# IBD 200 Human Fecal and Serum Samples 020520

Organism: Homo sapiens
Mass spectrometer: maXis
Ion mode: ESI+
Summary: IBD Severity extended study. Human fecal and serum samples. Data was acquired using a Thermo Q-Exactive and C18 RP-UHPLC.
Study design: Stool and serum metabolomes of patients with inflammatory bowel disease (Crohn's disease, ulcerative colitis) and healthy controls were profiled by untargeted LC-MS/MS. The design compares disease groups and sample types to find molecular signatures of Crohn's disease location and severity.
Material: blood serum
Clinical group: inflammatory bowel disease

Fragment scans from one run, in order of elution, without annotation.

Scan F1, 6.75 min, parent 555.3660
peak;m/z;Rel. Int. (%)
1;147.1091;2
2;525.3892;2
3;552.3122;2
4;552.6481;2
5;553.3455;51
6;553.6862;3
7;555.3699;100

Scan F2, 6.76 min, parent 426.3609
peak;m/z;Rel. Int. (%)
1;85.0313;100
2;86.0351;5
3;125.0044;4
4;144.1043;9
5;149.1378;5
6;343.2004;13
7;367.2857;6
8;369.2162;5
9;426.3630;26

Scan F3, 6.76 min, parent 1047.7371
peak;m/z;Rel. Int. (%)
1;184.0771;9
2;524.3801;100
3;525.3790;23
4;526.3775;5
5;546.3658;28
6;547.3666;8
7;780.5660;10
8;781.5670;5
9;782.5782;14
10;783.5794;9
11;1043.7150;25
12;1044.7264;18
13;1045.7246;4
14;1047.7445;58

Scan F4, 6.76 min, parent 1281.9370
peak;m/z;Rel. Int. (%)
1;104.1125;8
2;184.0764;14
3;524.3774;19
4;525.3779;12
5;546.3654;23
6;758.5781;31
7;759.5792;7
8;760.5950;8
9;761.5946;6
10;780.5610;19
11;781.5548;7
12;782.5693;11
13;832.6082;5
14;1281.9440;100

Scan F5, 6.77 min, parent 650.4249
peak;m/z;Rel. Int. (%)
1;129.0969;4
2;133.0877;9
3;147.1090;4
4;177.1146;5
5;184.0776;11
6;487.2945;6
7;524.3748;6
8;546.3577;9
9;547.3699;4
10;646.9078;4
11;647.4722;7
12;648.4522;5
13;648.8719;8
14;650.4291;100

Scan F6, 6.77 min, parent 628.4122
peak;m/z;Rel. Int. (%)
1;89.0624;4
2;115.1191;3
3;133.0895;6
4;147.1077;3
5;161.1219;3
6;189.1480;2
7;205.0905;2
8;511.2966;2
9;569.3357;2
10;625.3227;7
11;625.3950;10
12;626.3367;3
13;626.4016;2
14;628.4161;100

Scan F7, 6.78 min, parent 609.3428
peak;m/z;Rel. Int. (%)
1;89.0621;1
2;101.0644;1
3;104.1078;2
4;133.0906;1
5;184.0756;1
6;478.3391;1
7;606.3993;18
8;606.8997;13
9;607.3263;5
10;607.4055;5
11;609.3452;100

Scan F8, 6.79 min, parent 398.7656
peak;m/z;Rel. Int. (%)
1;86.0990;15
2;125.0021;12
3;163.0197;20
4;181.0272;7
5;295.1984;6
6;313.2068;13
7;319.1971;100
8;320.2026;19
9;321.2129;21
10;331.2204;12
11;337.2101;82
12;338.2141;18
13;339.2217;17
14;355.2245;10

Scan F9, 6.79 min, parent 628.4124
peak;m/z;Rel. Int. (%)
1;138.1020;4
2;148.1102;4
3;154.0485;3
4;269.1619;4
5;341.3104;13
6;625.3145;10
7;625.3934;9
8;626.3959;3
9;626.8538;6
10;628.4131;100

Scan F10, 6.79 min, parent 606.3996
peak;m/z;Rel. Int. (%)
1;131.0893;3
2;237.1600;3
3;487.2930;3
4;546.3605;7
5;603.6708;2
6;603.8895;5
7;604.3328;5
8;604.3848;2
9;604.8439;4
10;606.3997;100

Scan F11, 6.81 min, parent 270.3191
peak;m/z;Rel. Int. (%)
1;102.1301;6
2;114.1300;3
3;184.2078;3
4;186.2239;66
5;187.2281;8
6;254.2506;5
7;270.3187;100

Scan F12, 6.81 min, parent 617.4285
peak;m/z;Rel. Int. (%)
1;171.1048;47
2;189.1149;22
3;239.1666;27
4;257.1771;89
5;258.1825;20
6;343.2506;88
7;344.2563;22
8;427.2702;32
9;477.9917;32
10;513.3470;100
11;514.3468;41
12;540.0090;83
13;558.0182;21
14;599.4169;21

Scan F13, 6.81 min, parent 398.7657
peak;m/z;Rel. Int. (%)
1;86.0983;18
2;125.0032;9
3;163.0186;11
4;184.0743;10
5;295.1934;11
6;313.2092;5
7;319.1978;100
8;320.2002;23
9;321.2137;17
10;331.2198;11
11;337.2071;69
12;338.2107;26
13;339.2238;15
14;355.2147;6

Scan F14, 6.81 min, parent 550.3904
peak;m/z;Rel. Int. (%)
1;86.0962;5
2;104.1104;47
3;184.0769;100
4;185.0747;6
5;319.1980;5
6;488.2450;4
7;488.2864;6
8;550.3853;14

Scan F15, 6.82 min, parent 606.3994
peak;m/z;Rel. Int. (%)
1;89.0604;3
2;104.1097;5
3;133.0882;3
4;184.0762;5
5;205.1472;3
6;249.1726;4
7;546.3585;5
8;573.3705;3
9;603.3177;3
10;603.3723;4
11;603.4310;4
12;604.3375;5
13;604.8445;3
14;606.3988;100

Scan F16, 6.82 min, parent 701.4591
peak;m/z;Rel. Int. (%)
1;133.0888;5
2;177.1129;8
3;184.0759;100
4;185.0832;8
5;219.8046;5
6;235.1615;5
7;252.1646;5
8;335.2652;5
9;556.3321;5
10;699.3666;5
11;701.4603;86

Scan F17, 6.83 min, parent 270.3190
peak;m/z;Rel. Int. (%)
1;100.1133;2
2;102.1280;4
3;184.2115;5
4;186.2245;44
5;187.2271;6
6;270.3187;100

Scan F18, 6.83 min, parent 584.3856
peak;m/z;Rel. Int. (%)
1;155.0134;4
2;401.2074;3
3;478.3319;7
4;518.3546;3
5;582.3294;7
6;582.7039;6
7;584.3845;100

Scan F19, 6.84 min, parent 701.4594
peak;m/z;Rel. Int. (%)
1;147.1037;7
2;161.1198;5
3;184.0762;100
4;185.0800;11
5;278.1807;6
6;698.4895;6
7;701.4597;40

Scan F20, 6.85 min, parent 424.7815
peak;m/z;Rel. Int. (%)
1;86.0984;14
2;121.1009;6
3;184.0813;10
4;220.9412;6
5;237.1139;10
6;304.2177;7
7;319.1954;13
8;337.2037;10
9;343.1969;100
10;344.1991;25
11;361.2097;12
12;369.2116;9
13;417.3175;9
14;422.3707;9

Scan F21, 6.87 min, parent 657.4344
peak;m/z;Rel. Int. (%)
1;89.0604;7
2;184.0757;12
3;657.4360;100

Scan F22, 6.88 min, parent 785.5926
peak;m/z;Rel. Int. (%)
1;146.9843;11
2;184.0762;100
3;185.0789;6
4;599.5035;6
5;723.4929;6
6;782.5682;10
7;783.5685;7

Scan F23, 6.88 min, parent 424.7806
peak;m/z;Rel. Int. (%)
1;125.0005;21
2;137.0613;7
3;319.1925;10
4;321.2236;9
5;337.2063;11
6;338.2168;8
7;341.1802;22
8;343.1986;100
9;344.1994;23
10;361.2032;14
11;362.2113;9
12;369.2049;10
13;418.3170;9
14;423.2383;7

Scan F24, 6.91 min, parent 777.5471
peak;m/z;Rel. Int. (%)
1;146.9845;18
2;184.0758;93
3;386.2809;6
4;478.3300;11
5;502.3304;17
6;577.5146;6
7;597.4910;33
8;598.4951;14
9;721.4798;100
10;722.4883;32
11;723.4916;21
12;774.5292;14
13;775.5410;9
14;775.6486;8

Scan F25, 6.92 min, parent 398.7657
peak;m/z;Rel. Int. (%)
1;86.0988;12
2;125.0031;11
3;163.0184;21
4;181.0280;8
5;295.1969;17
6;313.2090;17
7;319.1973;100
8;320.2006;22
9;321.2107;28
10;331.2201;10
11;337.2073;99
12;338.2110;31
13;339.2238;29
14;355.2178;7

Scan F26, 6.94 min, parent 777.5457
peak;m/z;Rel. Int. (%)
1;146.9905;7
2;184.0749;94
3;385.2726;8
4;502.3362;13
5;597.4863;15
6;721.4795;100
7;722.4788;8
8;723.4874;26
9;774.5511;17
10;775.5604;8
11;777.5396;14

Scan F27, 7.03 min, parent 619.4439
peak;m/z;Rel. Int. (%)
1;269.9444;5
2;291.9403;4
3;331.9549;6
4;351.9601;8
5;393.9735;18
6;413.9762;7
7;415.9760;5
8;455.9878;13
9;475.9930;15
10;477.9925;36
11;540.0082;100
12;541.0121;9
13;558.0164;26
14;619.4435;6

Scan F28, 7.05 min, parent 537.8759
peak;m/z;Rel. Int. (%)
1;313.2080;8
2;319.1995;42
3;321.2131;24
4;337.2074;57
5;338.2100;15
6;339.2216;21
7;340.2298;7
8;398.7650;20
9;399.7702;19
10;478.3304;100
11;479.3301;38
12;502.3343;8
13;503.3289;8
14;505.3495;7

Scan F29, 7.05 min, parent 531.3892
peak;m/z;Rel. Int. (%)
1;184.0748;11
2;247.0980;5
3;502.3313;7
4;531.3889;100

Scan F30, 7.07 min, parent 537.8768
peak;m/z;Rel. Int. (%)
1;319.1974;31
2;321.2097;16
3;337.2094;44
4;338.2120;8
5;339.2261;22
6;340.2296;11
7;358.2356;6
8;398.7570;10
9;399.7671;16
10;478.3323;100
11;479.3288;18
12;480.3311;7
13;502.3320;12
14;535.2744;6

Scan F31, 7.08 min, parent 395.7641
peak;m/z;Rel. Int. (%)
1;86.0971;7
2;125.0022;6
3;163.0147;5
4;184.0758;6
5;295.1974;12
6;313.2061;16
7;317.1838;9
8;319.1956;76
9;320.2014;6
10;335.1968;5
11;337.2065;100
12;338.2081;16
13;356.2170;5
14;357.2278;5

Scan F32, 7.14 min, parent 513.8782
peak;m/z;Rel. Int. (%)
1;295.1940;6
2;313.2068;11
3;319.1968;43
4;320.2036;11
5;321.2127;21
6;337.2072;47
7;338.2076;14
8;339.2208;14
9;357.2304;10
10;398.7603;14
11;419.2630;7
12;478.3317;100
13;479.3388;25
14;504.3409;6

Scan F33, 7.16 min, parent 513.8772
peak;m/z;Rel. Int. (%)
1;295.1943;6
2;319.1956;46
3;320.2031;7
4;321.2113;16
5;322.2182;5
6;337.2051;31
7;338.2084;8
8;339.2213;20
9;398.7641;9
10;400.2736;6
11;445.1360;5
12;478.3292;100
13;479.3322;30
14;480.3301;7

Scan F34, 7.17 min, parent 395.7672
peak;m/z;Rel. Int. (%)
1;125.0010;13
2;163.0167;20
3;181.0284;11
4;184.0800;15
5;267.1660;17
6;285.1784;17
7;295.1962;11
8;303.1850;12
9;313.2032;13
10;319.1969;100
11;320.2040;10
12;321.2122;11
13;337.2084;67
14;339.2166;12

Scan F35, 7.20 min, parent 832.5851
peak;m/z;Rel. Int. (%)
1;86.0982;8
2;184.0747;100
3;478.3235;13
4;504.3448;10
5;575.4995;22
6;577.5239;14
7;649.5226;14
8;747.0096;8
9;771.4831;7
10;773.5095;12
11;775.5219;7
12;776.5926;12
13;780.5458;9
14;832.5867;27

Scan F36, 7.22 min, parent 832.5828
peak;m/z;Rel. Int. (%)
1;146.9837;7
2;184.0753;100
3;478.3307;9
4;502.3300;11
5;575.5035;13
6;576.2570;8
7;578.2723;7
8;627.5440;10
9;647.5062;11
10;649.5141;10
11;650.5236;15
12;773.5054;9
13;774.5054;13
14;832.5816;22

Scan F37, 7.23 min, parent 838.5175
peak;m/z;Rel. Int. (%)
1;184.0744;100
2;185.0780;8
3;478.3278;8
4;575.5024;18
5;576.5056;8
6;577.5150;7
7;776.6006;9
8;780.5613;20
9;781.5446;9
10;782.5637;15
11;783.5541;11
12;798.5267;9
13;835.4998;7
14;836.6078;14

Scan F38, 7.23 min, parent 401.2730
peak;m/z;Rel. Int. (%)
1;86.0986;17
2;95.0874;8
3;125.0001;8
4;295.1951;11
5;313.2100;14
6;319.1962;90
7;320.2012;26
8;321.2118;49
9;322.2137;11
10;331.2180;17
11;337.2062;100
12;338.2116;15
13;339.2216;36
14;357.2306;8

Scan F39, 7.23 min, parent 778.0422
peak;m/z;Rel. Int. (%)
1;86.0997;16
2;146.9836;76
3;184.0751;100
4;185.0802;12
5;385.2790;11
6;478.3238;12
7;575.5065;26
8;576.5057;11
9;597.4852;84
10;598.4847;12
11;599.4976;16
12;721.4772;44
13;722.4830;35
14;723.4971;22

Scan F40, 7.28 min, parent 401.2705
peak;m/z;Rel. Int. (%)
1;86.0980;13
2;125.0024;14
3;163.0180;22
4;184.0785;9
5;295.1965;13
6;313.2076;14
7;319.1963;80
8;320.1996;23
9;321.2097;42
10;322.2141;7
11;331.2153;9
12;337.2077;100
13;338.2089;15
14;339.2231;52

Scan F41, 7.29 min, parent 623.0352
peak;m/z;Rel. Int. (%)
1;289.9482;4
2;331.9544;7
3;353.9592;4
4;393.9715;13
5;413.9799;7
6;415.9762;7
7;455.9900;17
8;475.9939;22
9;477.9927;25
10;478.9876;4
11;540.0080;84
12;541.0098;6
13;558.0150;23
14;623.0331;100

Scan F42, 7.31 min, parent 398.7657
peak;m/z;Rel. Int. (%)
1;86.0991;21
2;125.0029;18
3;163.0168;24
4;184.0784;9
5;295.1956;21
6;313.2064;18
7;319.1964;92
8;320.2003;20
9;321.2117;24
10;331.2175;6
11;337.2069;100
12;338.2098;19
13;339.2244;36
14;340.2268;8

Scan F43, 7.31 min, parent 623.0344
peak;m/z;Rel. Int. (%)
1;331.9561;9
2;351.9641;7
3;393.9718;14
4;395.9708;5
5;413.9763;11
6;415.9737;7
7;455.9869;17
8;475.9933;15
9;477.9904;32
10;478.9920;7
11;540.0074;92
12;541.0093;10
13;558.0174;30
14;623.0319;100

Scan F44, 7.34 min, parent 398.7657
peak;m/z;Rel. Int. (%)
1;86.0987;25
2;125.0024;12
3;163.0183;29
4;181.0262;9
5;184.0762;9
6;295.1953;16
7;313.2092;18
8;319.1967;100
9;320.2043;20
10;321.2122;41
11;331.2182;11
12;337.2063;92
13;338.2111;19
14;339.2244;38

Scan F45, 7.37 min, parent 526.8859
peak;m/z;Rel. Int. (%)
1;184.0799;7
2;319.1989;21
3;320.1995;12
4;321.2105;16
5;337.2051;45
6;338.2138;7
7;339.2199;20
8;340.2310;7
9;398.7623;5
10;478.3314;100
11;479.3354;25
12;480.3311;7
13;504.3477;11
14;525.3144;5

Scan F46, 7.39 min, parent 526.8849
peak;m/z;Rel. Int. (%)
1;184.0775;11
2;319.1979;32
3;320.1973;10
4;321.2117;9
5;322.2131;8
6;331.2103;10
7;337.2065;30
8;339.2168;30
9;343.1941;6
10;398.7593;8
11;400.2686;8
12;478.3297;100
13;479.3299;20
14;480.3434;8

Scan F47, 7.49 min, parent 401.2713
peak;m/z;Rel. Int. (%)
1;86.0982;27
2;124.9999;17
3;163.0177;29
4;181.0268;15
5;184.0758;11
6;295.1944;30
7;313.2065;17
8;319.1977;100
9;320.2020;23
10;321.2102;41
11;331.2162;13
12;337.2085;87
13;338.2122;19
14;339.2211;50

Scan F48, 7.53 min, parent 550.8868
peak;m/z;Rel. Int. (%)
1;319.1956;40
2;320.1948;6
3;321.2131;9
4;322.2132;7
5;337.2042;39
6;339.2199;7
7;381.2066;6
8;385.2809;5
9;398.7620;18
10;399.2641;6
11;400.2711;6
12;441.7359;6
13;478.3304;100
14;479.3373;16

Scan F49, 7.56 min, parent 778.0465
peak;m/z;Rel. Int. (%)
1;86.0988;14
2;146.9832;70
3;184.0754;100
4;385.2725;8
5;478.3289;15
6;575.5047;16
7;577.5217;14
8;597.4849;66
9;598.4905;16
10;599.5002;32
11;600.5071;9
12;721.4791;75
13;722.4786;24
14;723.4960;29

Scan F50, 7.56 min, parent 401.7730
peak;m/z;Rel. Int. (%)
1;86.0987;29
2;125.0012;14
3;163.0174;32
4;295.2034;22
5;319.1971;100
6;321.2127;90
7;322.2146;31
8;323.1898;14
9;331.2175;14
10;337.2060;62
11;338.2064;37
12;339.2224;91
13;340.2260;24
14;343.2047;14

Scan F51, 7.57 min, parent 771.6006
peak;m/z;Rel. Int. (%)
1;184.0748;100
2;185.0783;14
3;385.2779;11
4;727.4684;5

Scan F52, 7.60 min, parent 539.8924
peak;m/z;Rel. Int. (%)
1;104.1086;9
2;319.1947;40
3;320.1971;13
4;321.2115;26
5;337.2065;52
6;339.2211;22
7;340.2289;6
8;399.2700;7
9;399.7700;8
10;400.2675;9
11;407.7705;7
12;478.3294;100
13;479.3341;42
14;480.3329;11

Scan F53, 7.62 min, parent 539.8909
peak;m/z;Rel. Int. (%)
1;313.2051;9
2;319.1956;29
3;320.1993;6
4;321.2120;17
5;322.2202;5
6;337.2080;26
7;338.2104;10
8;339.2207;22
9;340.2247;5
10;398.7644;7
11;399.2686;6
12;399.7684;14
13;478.3297;100
14;479.3309;30

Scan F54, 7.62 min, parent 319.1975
peak;m/z;Rel. Int. (%)
1;97.1034;8
2;97.9703;15
3;110.9768;22
4;119.0177;9
5;124.9929;9
6;128.9888;17
7;149.0422;6
8;151.0469;6
9;153.0216;7
10;169.0185;6
11;175.0654;7
12;221.0886;13
13;239.0940;7
14;319.1949;100

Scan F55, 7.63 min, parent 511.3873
peak;m/z;Rel. Int. (%)
1;195.0986;4
2;251.0625;5
3;319.2019;4
4;362.2568;23
5;362.7664;9
6;371.2660;100
7;371.7664;38
8;372.2731;7
9;380.2711;18
10;380.7676;11

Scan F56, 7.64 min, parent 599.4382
peak;m/z;Rel. Int. (%)
1;319.1962;99
2;320.1987;24
3;337.2075;100
4;338.2102;21

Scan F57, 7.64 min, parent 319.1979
peak;m/z;Rel. Int. (%)
1;69.0698;8
2;71.9555;6
3;84.9634;6
4;97.9710;8
5;105.0040;6
6;110.9780;45
7;128.9859;10
8;143.0023;6
9;165.0639;6
10;179.0393;11
11;221.0896;14
12;239.0959;14
13;317.1786;6
14;319.1962;100

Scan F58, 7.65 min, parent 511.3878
peak;m/z;Rel. Int. (%)
1;252.1512;6
2;362.2584;38
3;362.7620;15
4;371.2668;100
5;371.7682;40
6;372.2679;10
7;372.7779;7
8;380.2718;26
9;380.7736;14
10;509.2655;5
11;509.3248;8

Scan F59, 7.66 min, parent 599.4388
peak;m/z;Rel. Int. (%)
1;117.0943;5
2;237.1143;5
3;319.1973;88
4;320.1989;20
5;323.1902;5
6;337.2053;100
7;338.2141;18
8;339.2183;12
9;355.2209;10
10;539.4334;4

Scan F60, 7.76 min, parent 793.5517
peak;m/z;Rel. Int. (%)
1;86.0970;4
2;146.9828;11
3;184.0747;100
4;185.0787;7
5;186.0776;6
6;504.3375;5
7;666.4847;13
8;725.5524;10
9;726.5622;7
